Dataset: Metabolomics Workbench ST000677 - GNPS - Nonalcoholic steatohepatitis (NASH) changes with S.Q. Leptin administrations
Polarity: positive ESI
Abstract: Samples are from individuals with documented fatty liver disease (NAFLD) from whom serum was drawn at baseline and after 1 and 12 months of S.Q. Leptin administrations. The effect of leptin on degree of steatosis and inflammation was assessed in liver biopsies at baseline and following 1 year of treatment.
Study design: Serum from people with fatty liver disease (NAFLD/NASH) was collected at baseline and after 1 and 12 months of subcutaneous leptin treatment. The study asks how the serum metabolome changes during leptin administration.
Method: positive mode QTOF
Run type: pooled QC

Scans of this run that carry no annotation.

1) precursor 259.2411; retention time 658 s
- 79.0577  6
- 81.0720  4
- 98.9732  14
- 105.0687  5
- 109.0929  3
- 119.0844  5
- 133.1003  9
- 147.1192  7
- 158.0114  36
- 161.1259  4
- 189.1627  11
- 199.0399  4
- 200.0628  4
- 259.2415  100

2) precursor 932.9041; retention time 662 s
- 549.4878  2
- 575.5015  3
- 577.5194  28
- 603.5348  49
- 605.5497  47
- 631.5664  49
- 633.5809  100
- 635.5956  3
- 659.5975  33
- 661.6140  2
- 915.8404  9
- 929.8904  3

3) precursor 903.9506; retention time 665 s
- 601.5171  10
- 602.5217  19
- 603.5336  51
- 604.5345  100
- 605.5486  9
- 606.5508  18
- 629.5547  2
- 630.5510  4
- 886.7915  8

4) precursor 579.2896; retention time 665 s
- 301.1414  100
- 579.2943  18

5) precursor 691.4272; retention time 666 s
- 301.1431  26
- 369.3513  9
- 370.3567  15
- 413.2668  100
- 691.4206  39

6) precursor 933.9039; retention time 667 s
- 575.5049  39
- 576.5072  62
- 603.5358  39
- 604.5385  72
- 606.5499  14
- 631.5676  22
- 632.5691  48
- 633.5817  52
- 634.5856  100
- 635.5970  42
- 636.6013  85
- 659.5979  32
- 660.6001  77
- 916.8427  9

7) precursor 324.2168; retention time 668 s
- 59.0518  2
- 86.0969  4
- 102.1255  2
- 149.0225  75
- 205.0849  28
- 263.9728  2
- 279.1561  38
- 279.1652  14
- 279.1841  3
- 324.2194  100

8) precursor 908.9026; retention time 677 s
- 523.4714  5
- 551.5022  19
- 579.5338  18
- 607.5661  100
- 635.5980  47
- 663.6277  6

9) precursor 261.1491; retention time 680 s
- 98.9746  100
- 99.9772  28
- 140.0013  17
- 141.0341  13
- 159.0300  21
- 160.0333  28
- 200.9673  32
- 201.0213  59
- 201.0684  8
- 203.0435  72

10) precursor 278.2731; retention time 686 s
- 98.9750  31
- 107.0793  2
- 115.0718  2
- 128.9513  2
- 149.0234  68
- 151.0701  2
- 158.0119  100
- 169.1240  4
- 205.0858  26
- 218.0308  12
- 218.0663  19
- 261.1275  6
- 261.2419  4

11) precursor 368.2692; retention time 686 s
- 88.1129  100
- 89.1156  44
- 90.1192  10
- 102.1289  2
- 199.9673  2
- 238.9727  3
- 351.2464  4
- 368.2660  64

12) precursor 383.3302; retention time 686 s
- 301.1410  100
- 383.3284  49

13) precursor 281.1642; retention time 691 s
- 121.0291  4
- 122.0312  4
- 123.0328  3
- 149.0230  57
- 150.0259  84
- 151.0277  100
- 205.0871  4
- 206.0888  8
- 207.0908  19
- 281.1642  25

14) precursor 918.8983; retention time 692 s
- 575.5036  20
- 577.5067  4
- 603.5333  3
- 613.8824  5
- 614.8987  3
- 617.5874  4
- 619.6008  38
- 621.6170  80
- 645.6167  100
- 647.6331  18
- 673.6558  10
- 828.6712  3
- 901.8482  17
- 901.9559  3

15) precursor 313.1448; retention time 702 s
- 65.0407  4
- 91.0547  75
- 105.0287  7
- 149.0225  100
- 205.0860  31
- 226.9902  7
- 235.9979  2
- 245.2213  2
- 263.2304  2
- 269.0357  12
- 295.2154  2
- 296.1948  2
- 313.1423  47

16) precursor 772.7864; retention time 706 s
- 125.1329  2
- 184.0719  6
- 279.2324  3
- 298.2770  2
- 475.5261  31
- 489.4740  2
- 492.5530  4
- 517.4976  2
- 545.5294  2
- 571.6060  4
- 643.6392  2
- 754.9402  2
- 755.7626  61
- 772.7952  100

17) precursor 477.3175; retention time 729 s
- 59.0626  6
- 86.0712  2
- 88.1138  5
- 128.9537  6
- 149.0209  3
- 199.1297  7
- 269.0360  7
- 301.1376  7
- 356.9413  4
- 372.9427  5
- 416.8904  3
- 416.9701  10
- 460.2878  21
- 477.3142  100

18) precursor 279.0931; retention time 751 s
- 57.0722  4
- 65.0403  3
- 93.0339  4
- 121.0283  19
- 149.0227  100
- 205.0853  25
